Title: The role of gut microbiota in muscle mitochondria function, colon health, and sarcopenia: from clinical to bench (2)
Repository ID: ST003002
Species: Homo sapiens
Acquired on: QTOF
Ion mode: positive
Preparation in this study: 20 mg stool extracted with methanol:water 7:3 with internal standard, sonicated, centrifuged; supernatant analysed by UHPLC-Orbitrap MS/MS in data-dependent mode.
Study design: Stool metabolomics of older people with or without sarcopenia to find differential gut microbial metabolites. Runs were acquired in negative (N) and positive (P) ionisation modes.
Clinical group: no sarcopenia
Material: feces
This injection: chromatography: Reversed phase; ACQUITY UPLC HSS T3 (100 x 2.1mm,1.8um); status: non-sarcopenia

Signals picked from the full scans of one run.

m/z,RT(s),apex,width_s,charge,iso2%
613.180,697,3.5e2,6,-,-
227.125,698,1.0e3,4,-,-
663.453,699,5.6e2,56,-,-
468.388,699,2.6e2,3,-,-
431.351,700,4.1e2,11,-,-
645.468,700,3.1e2,4,-,-
529.889,700,2.8e2,3,-,-
395.314,701,2.9e2,2,-,-
383.313,702,1.0e3,4,-,-
501.373,702,3.0e2,3,-,-
531.386,702,2.8e2,6,-,-
685.434,702,4.1e2,5,-,-
627.459,702,3.2e2,4,-,-
637.427,703,4.1e2,3,-,-
586.277,704,4.2e2,7,-,-
399.307,704,3.8e2,7,-,-
158.964,705,3.1e2,8,-,-
429.335,706,1.4e3,3,1,-
438.377,706,2.9e2,4,-,-
496.420,706,2.9e2,11,-,-
459.346,707,1.1e3,4,1,-
640.490,707,4.3e2,10,-,-
452.392,707,2.7e2,4,-,-
584.472,707,2.4e2,8,-,-
393.297,708,7.5e2,4,-,-
614.482,709,3.3e2,15,-,-
483.345,709,3.6e2,3,-,-
556.441,712,3.3e2,7,-,-
431.351,712,5.6e2,15,-,-
453.333,712,5.0e2,20,-,-
611.183,713,1.1e3,18,-,-
438.378,714,3.7e2,8,-,-
427.355,714,2.6e2,3,-,-
585.269,715,5.9e2,7,-,-
301.155,715,4.0e2,7,-,-
429.335,716,1.2e3,9,1,-
586.275,716,3.6e2,7,-,-
587.283,716,3.1e2,5,-,-
470.331,718,4.2e2,12,-,-
529.889,722,1.3e3,4,1,-
570.915,722,6.9e2,4,-,-
535.269,722,3.0e2,2,-,-
101.071,722,3.7e2,3,-,-
130.159,723,4.8e2,42,-,-
487.360,723,4.3e2,14,-,-
158.964,723,4.7e2,15,-,-
571.916,723,3.0e2,2,-,-
107.967,724,1.6e3,3,-,-
469.329,724,1.5e3,13,-,-
327.227,724,9.0e2,3,-,-
229.141,724,3.3e2,2,-,-
531.385,724,3.0e2,2,-,-
80.948,724,7.7e2,4,-,-
409.230,724,4.6e2,3,-,-
244.954,725,6.6e2,2,-,-
491.233,725,6.3e2,2,-,-
184.889,725,4.2e2,2,-,-
631.112,726,4.4e2,2,-,-
282.013,728,1.0e3,2,-,-
82.998,728,8.8e2,2,-,-
578.958,728,6.8e2,9,-,-
141.040,728,6.5e2,3,-,-
126.022,728,5.2e2,2,-,-
436.944,728,4.5e2,12,-,-
556.965,729,9.7e2,2,-,-
342.960,729,4.0e2,6,-,-
158.997,729,1.2e3,14,-,-
354.941,729,7.8e2,7,-,-
187.064,729,7.6e2,15,-,-
457.283,729,7.5e2,4,-,-
175.028,729,6.1e2,9,-,-
812.933,729,3.9e2,2,-,-
345.053,729,3.6e2,3,-,-
730.930,730,1.3e3,3,-,-
418.946,730,8.3e2,3,-,-
102.969,730,6.6e2,6,-,-
434.921,730,6.3e2,4,-,-
576.934,730,4.9e2,3,-,-
432.926,730,1.5e3,3,-,-
260.957,730,1.4e3,5,-,-
654.944,730,1.3e3,4,-,-
315.006,730,1.3e3,4,-,-
315.964,730,8.2e2,4,-,-
590.914,730,7.6e2,3,-,-
512.930,730,4.1e2,3,-,-
356.940,731,7.8e2,9,-,-
532.926,731,3.2e2,5,-,-
159.970,731,1.3e3,8,-,-
276.933,731,1.2e3,5,-,-
199.001,731,6.0e2,9,-,-
200.022,731,3.1e2,5,-,-
292.910,732,3.4e2,2,-,-
514.928,732,3.4e2,4,-,-
261.101,732,3.2e2,4,-,-
374.938,732,5.7e2,14,-,-
358.936,732,3.3e2,3,-,-
381.297,733,4.8e2,11,-,-
100.957,733,3.4e2,5,-,-
216.950,733,3.4e2,5,-,-
278.955,733,4.1e2,9,-,-
82.999,733,3.0e2,4,-,-
502.972,736,3.1e2,4,-,-
344.984,738,5.3e2,10,-,-
186.119,738,2.6e2,5,-,-
104.993,740,1.2e3,11,-,-
272.937,742,3.6e2,5,-,-
216.950,743,2.7e2,3,-,-
80.948,744,4.9e2,6,-,-
74.932,744,6.6e2,4,-,-
107.070,744,5.1e2,20,-,-
163.133,745,1.3e3,17,-,-
87.044,745,7.7e2,13,-,-
205.143,745,4.4e2,13,-,-
89.060,747,5.0e2,17,-,-
159.991,748,3.0e2,4,-,-
262.981,749,5.0e2,3,-,-
338.968,750,4.9e2,7,-,-
98.962,750,2.8e2,5,-,-
259.939,752,2.7e2,2,-,-
74.932,753,4.2e2,18,-,-
262.981,755,2.7e2,5,-,-
107.967,756,4.6e2,18,-,-
86.061,756,3.6e2,3,-,-
80.948,756,3.1e2,3,-,-
175.028,756,3.8e2,12,-,-
100.076,758,4.0e2,21,-,-
159.992,759,4.2e2,11,-,-
102.969,759,2.9e2,2,-,-
82.998,759,3.1e2,9,-,-
145.007,760,3.2e2,5,-,-
194.963,767,4.8e2,22,-,-
136.922,769,1.2e3,21,-,-
142.938,770,4.7e2,24,-,-
100.077,770,3.0e2,5,-,-
218.974,773,4.5e2,18,-,-
87.938,774,6.8e2,26,-,-
81.938,775,3.0e2,6,-,-
144.982,776,7.6e2,37,-,-
104.959,777,2.3e2,4,-,-
116.437,777,4.8e2,26,-,-
108.451,778,3.3e2,3,-,-
71.953,779,3.2e2,4,-,-
171.982,781,2.8e2,4,-,-
90.936,781,3.6e2,20,-,-
130.966,783,3.6e2,15,-,-
56.966,786,3.2e2,11,-,-
141.005,787,2.5e2,3,-,-
74.932,789,4.4e2,24,-,-
218.925,790,4.3e2,66,-,-
100.076,791,3.6e2,8,-,-
81.938,791,3.1e2,9,-,-
234.890,792,3.8e2,13,-,-
108.962,794,5.8e2,40,-,-
142.954,794,4.7e2,10,-,-
91.015,796,2.9e2,9,-,-
116.437,797,3.8e2,2,-,-
130.966,797,3.6e2,5,-,-
158.019,797,2.9e2,3,-,-
126.999,797,2.6e2,4,-,-
74.932,798,4.3e2,11,-,-
90.936,799,3.0e2,7,-,-
212.992,799,4.6e2,14,-,-
61.527,800,3.1e2,10,-,-
234.889,800,2.9e2,9,-,-
55.935,801,2.9e2,6,-,-
158.019,801,2.7e2,10,-,-
297.278,802,3.9e2,38,-,-
350.901,802,2.7e2,3,-,-
99.925,804,3.6e2,22,-,-
159.033,804,3.4e2,10,-,-
194.962,804,2.4e2,7,-,-
131.974,805,2.9e2,9,-,-
193.973,805,2.7e2,11,-,-
81.938,805,2.6e2,12,-,-
118.910,806,2.7e2,4,-,-
98.962,806,1.1e3,54,-,-
126.999,807,3.5e2,29,-,-
71.930,807,2.8e2,6,-,-
94.041,808,5.1e2,154,-,-
101.009,808,3.5e2,5,-,-
116.928,810,3.3e2,10,-,-
91.015,810,3.7e2,11,-,-
183.954,811,2.8e2,5,-,-
55.935,812,2.6e2,4,-,-
160.949,813,2.6e2,4,-,-
100.076,814,4.5e2,11,-,-
234.890,817,3.0e2,7,-,-
86.061,817,2.5e2,6,-,-
262.981,817,4.4e2,14,-,-
101.008,817,3.2e2,5,-,-
80.948,818,2.7e2,6,-,-
183.953,819,3.3e2,6,-,-
148.976,820,3.3e2,7,-,-
99.925,820,2.8e2,6,-,-
116.927,821,3.0e2,7,-,-
101.008,825,3.8e2,16,-,-
175.965,825,2.4e2,3,-,-
234.889,829,3.5e2,9,-,-
90.949,830,2.9e2,7,-,-
297.278,831,3.3e2,4,-,-
240.987,831,2.8e2,8,-,-
71.930,836,2.8e2,6,-,-
